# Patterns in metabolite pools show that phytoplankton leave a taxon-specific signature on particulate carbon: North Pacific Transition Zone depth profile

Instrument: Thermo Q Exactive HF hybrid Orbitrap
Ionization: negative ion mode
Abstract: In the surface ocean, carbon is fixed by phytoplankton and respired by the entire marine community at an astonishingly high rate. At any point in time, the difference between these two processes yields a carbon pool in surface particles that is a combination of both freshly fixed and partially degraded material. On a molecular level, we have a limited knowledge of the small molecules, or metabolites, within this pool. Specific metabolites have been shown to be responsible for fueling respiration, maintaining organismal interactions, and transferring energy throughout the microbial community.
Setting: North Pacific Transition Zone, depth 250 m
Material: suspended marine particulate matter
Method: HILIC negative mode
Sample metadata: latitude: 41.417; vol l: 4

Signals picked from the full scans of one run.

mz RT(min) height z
137.940 2.97 1.6e5 -
150.067 2.98 9.2e4 -
61.037 3.00 1.4e5 -
79.956 3.00 1.2e5 -
348.870 3.00 9.1e4 -
60.957 3.01 3.7e5 -
61.998 3.01 1.9e5 -
213.073 3.01 1.4e5 -
562.875 3.01 1.2e5 -
173.045 3.01 7.5e4 -
82.029 3.03 1.4e5 -
61.027 3.05 3.3e5 -
256.237 3.05 1.9e5 -
284.268 3.05 1.7e5 -
226.054 3.05 1.2e5 -
60.976 3.06 2.4e5 -
61.009 3.08 2.2e5 -
171.066 3.08 2.1e5 -
136.051 3.08 1.3e5 -
154.087 3.12 1.4e5 -
107.933 3.14 1.3e5 -
61.027 3.18 3.6e5 -
199.170 3.18 9.8e4 -
355.099 3.20 1.3e5 -
74.993 3.21 1.5e5 -
112.985 3.21 9.7e4 -
107.035 3.23 4.6e5 -
82.040 3.23 3.1e5 -
92.024 3.23 2.4e5 -
76.969 3.23 1.1e5 -
249.971 3.26 1.2e5 -
140.010 3.27 1.1e5 -
227.202 3.29 1.8e5 -
138.019 3.29 1.3e5 -
171.066 3.29 1.1e5 -
426.839 3.30 4.0e5 -
61.005 3.32 1.8e5 -
348.870 3.32 1.3e5 -
132.056 3.33 3.3e5 -
194.868 3.35 1.7e5 -
207.865 3.35 1.3e5 -
428.838 3.36 3.0e5 -
60.974 3.36 2.5e5 -
196.867 3.36 1.5e5 -
214.833 3.38 3.6e5 -
107.933 3.38 1.2e5 -
143.915 3.38 9.6e4 -
212.835 3.39 3.5e5 -
105.935 3.39 2.8e5 -
102.055 3.39 1.1e5 -
346.873 3.41 1.9e5 -
216.830 3.41 1.7e5 -
130.930 3.42 1.6e5 -
125.899 3.44 2.2e5 -
157.050 3.45 1.7e5 -
60.979 3.47 1.9e5 -
129.055 3.49 1.7e5 -
250.037 3.49 1.4e5 -
117.018 3.50 9.6e4 -
110.035 3.53 1.3e5 -
61.006 3.55 1.7e5 -
99.019 3.55 1.6e5 -
355.099 3.56 1.3e5 -
160.911 3.58 1.6e5 -
72.992 3.58 1.3e5 -
102.055 3.58 1.2e5 -
238.128 3.59 8.9e4 -
98.024 3.61 1.7e5 -
171.066 3.61 1.1e5 -
210.059 3.61 9.0e4 -
61.037 3.62 1.4e5 -
61.027 3.65 3.5e5 -
123.055 3.65 1.9e5 -
158.008 3.65 1.1e5 -
227.202 3.67 1.1e5 -
214.080 3.67 7.9e4 -
143.071 3.68 1.1e5 -
227.571 3.70 2.5e5 -
151.039 3.70 9.4e4 -
82.040 3.73 3.3e5 -
91.029 3.73 2.4e5 -
81.045 3.73 1.7e5 -
134.035 3.73 1.5e5 -
93.045 3.73 1.3e5 -
302.034 3.73 9.3e4 -
95.979 3.76 1.2e5 -
60.974 3.77 1.9e5 -
112.985 3.77 1.3e5 -
173.045 3.77 1.1e5 -
82.960 3.79 8.5e4 -
61.009 3.81 1.8e5 -
74.993 3.81 1.2e5 -
249.971 3.82 1.4e5 -
138.019 3.82 1.3e5 -
137.035 3.84 2.7e5 -
213.073 3.84 1.5e5 -
89.023 3.87 1.5e5 -
125.899 3.88 1.5e5 -
98.966 3.90 1.4e5 -
250.037 3.90 1.4e5 -
